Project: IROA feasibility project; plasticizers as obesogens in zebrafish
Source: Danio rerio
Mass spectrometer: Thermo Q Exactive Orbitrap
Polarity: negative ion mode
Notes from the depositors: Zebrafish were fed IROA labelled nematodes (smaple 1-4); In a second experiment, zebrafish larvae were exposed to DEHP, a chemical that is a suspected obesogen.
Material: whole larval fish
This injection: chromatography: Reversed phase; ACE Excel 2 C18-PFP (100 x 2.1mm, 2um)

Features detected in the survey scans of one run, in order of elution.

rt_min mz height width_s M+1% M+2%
6.71 234.096 1.1e5 2 19 -
6.71 95.024 5.5e4 25 - -
6.71 168.041 4.1e4 70 - -
6.71 310.102 3.3e4 2 - -
6.71 131.046 2.3e4 68 - -
6.72 180.041 5.1e4 75 - -
6.72 178.977 3.3e4 95 - -
6.72 241.111 2.7e4 2 - -
6.72 186.052 2.1e4 22 - -
6.72 99.019 1.2e5 26 - -
6.72 89.010 5.7e4 6 - -
6.72 143.046 5.6e4 90 - -
6.73 89.075 5.5e4 4 - -
6.73 625.093 4.4e4 1 34 -
6.74 187.061 3.8e4 3 - -
6.74 166.025 1.9e4 6 - -
6.74 144.066 2.8e4 3 - -
6.75 112.989 4.2e4 18 - -
6.75 255.048 2.4e4 2 - -
6.75 88.899 4.7e4 4 - -
6.77 88.901 2.7e4 6 - -
6.77 241.111 3.6e4 2 - -
6.78 92.025 1.2e5 5 9 -
6.78 310.102 2.2e4 2 - -
6.78 159.041 3.0e4 65 - -
6.78 563.150 4.7e4 1 - -
6.80 92.025 1.1e5 1 - -
6.81 258.145 2.9e4 2 - -
6.81 185.057 2.4e4 51 - -
6.82 246.109 9.4e4 2 - -
6.82 530.129 3.2e4 2 - -
6.82 238.091 2.5e4 2 - -
6.82 173.056 2.2e4 26 - -
6.82 237.085 2.1e4 2 - -
6.83 89.076 2.5e4 4 - -
6.83 92.007 7.3e4 7 - -
6.83 187.108 4.5e4 2 - -
6.83 175.062 3.1e4 4 - -
6.85 89.075 4.4e4 4 - -
6.85 88.899 4.2e4 4 - -
